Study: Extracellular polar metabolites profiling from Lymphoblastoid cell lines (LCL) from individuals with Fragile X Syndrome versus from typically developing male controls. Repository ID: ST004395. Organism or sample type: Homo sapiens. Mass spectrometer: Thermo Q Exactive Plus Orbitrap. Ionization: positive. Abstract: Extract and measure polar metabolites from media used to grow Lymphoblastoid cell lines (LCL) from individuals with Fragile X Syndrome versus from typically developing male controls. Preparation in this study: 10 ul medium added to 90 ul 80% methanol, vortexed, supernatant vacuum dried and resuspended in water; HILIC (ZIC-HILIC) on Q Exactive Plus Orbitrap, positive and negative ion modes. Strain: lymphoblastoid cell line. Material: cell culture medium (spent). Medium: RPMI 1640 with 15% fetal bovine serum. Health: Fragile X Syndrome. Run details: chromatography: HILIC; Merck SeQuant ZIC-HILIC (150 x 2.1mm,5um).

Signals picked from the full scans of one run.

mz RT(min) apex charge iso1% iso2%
521.884 9.69 4.6e4 - - -
122.060 9.69 4.4e4 - - -
197.128 9.69 3.9e4 - - -
186.076 9.69 3.3e4 - - -
247.140 9.72 1.6e5 - - -
223.074 9.72 1.0e5 - - -
381.951 9.72 7.9e4 - - -
353.137 9.72 5.7e4 - - -
758.219 9.72 5.0e4 - - -
159.100 9.72 4.3e4 - - -
600.756 9.72 3.5e4 - - -
107.061 9.72 3.3e4 - - -
456.839 9.74 4.4e4 - - -
283.122 9.74 4.1e4 - - -
206.102 9.77 9.6e4 - - -
482.806 9.77 7.8e4 - - -
126.091 9.77 6.4e4 - - -
175.119 9.77 5.3e4 - - -
131.118 9.79 4.2e5 - - -
414.883 9.79 1.3e5 - - -
403.083 9.79 1.1e5 - - -
335.931 9.79 9.3e4 - - -
483.899 9.79 7.8e4 - - -
385.072 9.79 6.0e4 - - -
218.984 9.79 4.7e4 - - -
218.943 9.79 4.1e4 - - -
310.112 9.81 1.2e5 - - -
414.863 9.81 6.1e4 - - -
88.095 9.81 5.9e4 - - -
202.107 9.81 4.4e4 - - -
240.050 9.81 3.4e4 - - -
379.915 9.84 8.9e4 - - -
95.086 9.84 4.8e4 - - -
104.100 9.86 3.7e5 - - -
128.107 9.86 5.7e4 - - -
188.092 9.86 3.4e4 - - -
104.141 9.88 3.1e5 - - -
240.924 9.88 7.7e4 - - -
178.086 9.88 6.0e4 - - -
83.050 9.88 5.9e4 - - -
83.086 9.88 5.7e4 - - -
418.841 9.88 5.1e4 - - -
213.159 9.88 4.9e4 - - -
168.138 9.88 3.5e4 - - -
104.099 9.91 4.1e5 - - -
104.096 9.91 2.7e5 - - -
358.875 9.91 2.3e5 - - -
380.857 9.91 1.7e5 - - -
278.909 9.91 9.3e4 - - -
155.118 9.91 7.8e4 - - -
157.097 9.91 6.7e4 - - -
170.117 9.91 5.7e4 - - -
99.100 9.91 5.7e4 - - -
198.017 9.91 5.2e4 - - -
104.073 9.93 2.7e5 - - -
228.086 9.93 2.1e5 - - -
402.839 9.93 1.0e5 - - -
436.865 9.93 8.0e4 - - -
273.107 9.96 8.8e4 - - -
413.865 9.96 6.4e4 - - -
114.128 9.96 6.2e4 - - -
160.983 9.96 4.3e4 - - -
75.103 9.96 3.9e4 - - -
109.064 9.98 1.2e5 - - -
458.847 9.98 8.5e4 - - -
146.154 9.98 8.0e4 - - -
217.118 9.98 6.9e4 - - -
138.091 9.98 5.5e4 - - -
203.102 9.98 5.3e4 - - -
165.102 9.98 4.9e4 - - -
106.114 10.00 3.4e5 - - -
298.092 10.00 9.1e4 - - -
173.128 10.00 8.6e4 - - -
182.081 10.00 6.8e4 - - -
315.889 10.00 5.9e4 - - -
215.157 10.00 4.1e4 - - -
104.093 10.03 1.5e5 - - -
104.127 10.03 1.2e5 - - -
120.102 10.03 7.3e4 - - -
75.094 10.03 7.1e4 - - -
124.041 10.03 6.7e4 - - -
166.097 10.03 4.5e4 - - -
104.118 10.05 2.8e5 - - -
305.134 10.05 1.3e5 - - -
242.102 10.05 6.4e4 - - -
502.823 10.05 5.6e4 - - -
500.816 10.05 4.2e4 - - -
115.095 10.08 9.4e4 - - -
238.952 10.08 7.1e4 - - -
790.662 10.08 6.8e4 - - -
922.108 10.08 6.2e4 - - -
333.140 10.08 6.0e4 - - -
281.938 10.08 5.4e4 - - -
200.201 10.08 4.7e4 - - -
314.268 10.08 4.5e4 - - -
215.102 10.08 4.2e4 - - -
93.045 10.08 3.9e4 - - -
89.073 10.08 3.7e4 - - -
291.129 10.10 3.2e5 - - -
104.112 10.10 2.9e5 - - -
